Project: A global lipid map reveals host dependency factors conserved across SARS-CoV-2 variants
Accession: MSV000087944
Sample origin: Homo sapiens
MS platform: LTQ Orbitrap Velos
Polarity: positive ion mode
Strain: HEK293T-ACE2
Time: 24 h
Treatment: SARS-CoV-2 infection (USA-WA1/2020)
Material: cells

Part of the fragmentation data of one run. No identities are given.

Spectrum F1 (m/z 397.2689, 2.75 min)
```
120.042 = 20
121.050 = 51
134.058 = 21
182.103 = 174
195.111 = 117
205.144 = 30
206.116 = 22
219.160 = 22
220.132 = 118
234.148 = 198
236.127 = 21
248.163 = 298
250.143 = 66
252.182 = 51
262.179 = 35
264.158 = 25
266.198 = 46
276.158 = 33
276.195 = 30
280.213 = 24
281.185 = 78
290.174 = 71
295.201 = 126
309.216 = 127
311.195 = 35
318.205 = 231
336.216 = 1000
397.269 = 186
```

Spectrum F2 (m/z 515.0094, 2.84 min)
```
104.993 = 297
186.996 = 1000
269.000 = 567
```

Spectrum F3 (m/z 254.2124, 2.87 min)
```
109.125 = 94
119.049 = 21
129.081 = 260
157.074 = 105
165.128 = 232
172.098 = 140
180.224 = 96
194.035 = 257
196.114 = 40
210.235 = 73
222.169 = 564
236.243 = 1000
237.294 = 113
```

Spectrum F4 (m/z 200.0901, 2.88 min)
```
81.101 = 45
83.028 = 81
87.110 = 92
100.020 = 94
102.119 = 138
122.111 = 86
123.113 = 77
125.152 = 64
126.122 = 52
139.139 = 199
141.999 = 84
154.169 = 130
156.169 = 82
164.149 = 39
165.036 = 49
167.213 = 110
168.089 = 193
170.151 = 105
171.220 = 483
182.088 = 1000
183.207 = 335
```

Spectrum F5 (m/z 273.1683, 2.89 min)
```
80.082 = 43
109.121 = 36
147.102 = 51
155.009 = 36
167.191 = 71
169.088 = 34
174.169 = 41
180.173 = 22
181.179 = 28
185.061 = 88
191.245 = 73
196.203 = 105
198.181 = 25
199.175 = 87
211.183 = 45
212.173 = 916
213.004 = 104
215.151 = 156
221.176 = 26
224.089 = 37
228.250 = 80
229.116 = 148
231.142 = 86
237.223 = 76
241.235 = 281
245.106 = 48
255.179 = 1000
256.214 = 176
```

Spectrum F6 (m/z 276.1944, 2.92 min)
```
98.113 = 79
128.998 = 56
131.147 = 103
133.011 = 86
140.169 = 55
144.120 = 90
148.078 = 94
156.163 = 66
171.100 = 119
181.158 = 97
191.078 = 56
193.136 = 83
200.176 = 73
202.165 = 82
213.144 = 71
216.243 = 73
217.259 = 141
218.190 = 658
230.221 = 122
231.019 = 94
232.204 = 75
240.302 = 76
241.177 = 366
244.291 = 68
248.138 = 57
257.016 = 97
258.227 = 1000
259.174 = 626
```

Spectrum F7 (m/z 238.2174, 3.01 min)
```
98.091 = 24
100.076 = 44
109.865 = 29
126.097 = 51
132.114 = 81
133.157 = 149
139.151 = 46
156.079 = 154
157.067 = 38
160.129 = 96
164.139 = 22
165.169 = 33
167.213 = 57
170.128 = 42
178.231 = 272
179.232 = 32
180.208 = 139
188.100 = 38
192.140 = 52
195.079 = 39
196.117 = 84
202.179 = 37
203.156 = 28
206.182 = 114
207.133 = 43
210.197 = 27
220.138 = 1000
221.176 = 335
```

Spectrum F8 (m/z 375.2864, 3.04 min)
```
170.054 = 63
184.046 = 57
200.131 = 66
210.104 = 77
231.101 = 87
261.125 = 198
271.135 = 67
278.191 = 64
296.197 = 563
301.184 = 42
314.221 = 1000
357.261 = 61
```

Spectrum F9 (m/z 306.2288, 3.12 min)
```
178.162 = 23
192.184 = 25
200.155 = 21
246.229 = 61
260.250 = 54
261.137 = 1000
262.126 = 34
264.098 = 32
270.242 = 88
274.339 = 55
278.154 = 59
288.162 = 269
289.092 = 184
```

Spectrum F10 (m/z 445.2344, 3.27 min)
```
155.075 = 221
197.091 = 105
217.094 = 307
239.195 = 109
255.106 = 336
313.208 = 208
317.125 = 111
333.185 = 147
344.953 = 385
357.244 = 108
363.127 = 124
371.278 = 116
382.167 = 103
383.236 = 166
384.262 = 424
385.255 = 330
387.367 = 113
389.195 = 186
399.303 = 189
400.325 = 199
401.274 = 341
409.299 = 101
413.229 = 93
426.339 = 268
427.253 = 1000
428.421 = 214
429.165 = 227
436.820 = 110
```

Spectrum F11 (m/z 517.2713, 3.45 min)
```
174.148 = 34
291.248 = 36
311.143 = 42
402.297 = 56
415.429 = 37
429.375 = 65
443.293 = 255
444.333 = 50
456.280 = 59
457.331 = 42
471.445 = 48
473.282 = 46
481.677 = 58
498.341 = 47
499.430 = 554
500.354 = 1000
```

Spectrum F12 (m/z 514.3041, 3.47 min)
```
176.940 = 33
221.114 = 36
269.146 = 31
273.932 = 51
309.294 = 26
320.137 = 115
331.097 = 70
340.274 = 33
342.360 = 64
364.113 = 54
384.183 = 36
386.403 = 32
395.245 = 24
405.365 = 25
407.238 = 26
451.373 = 64
453.115 = 691
453.926 = 285
456.171 = 692
461.322 = 24
462.021 = 27
469.400 = 38
477.757 = 27
479.370 = 46
496.183 = 321
497.328 = 705
504.452 = 105
505.413 = 1000
```
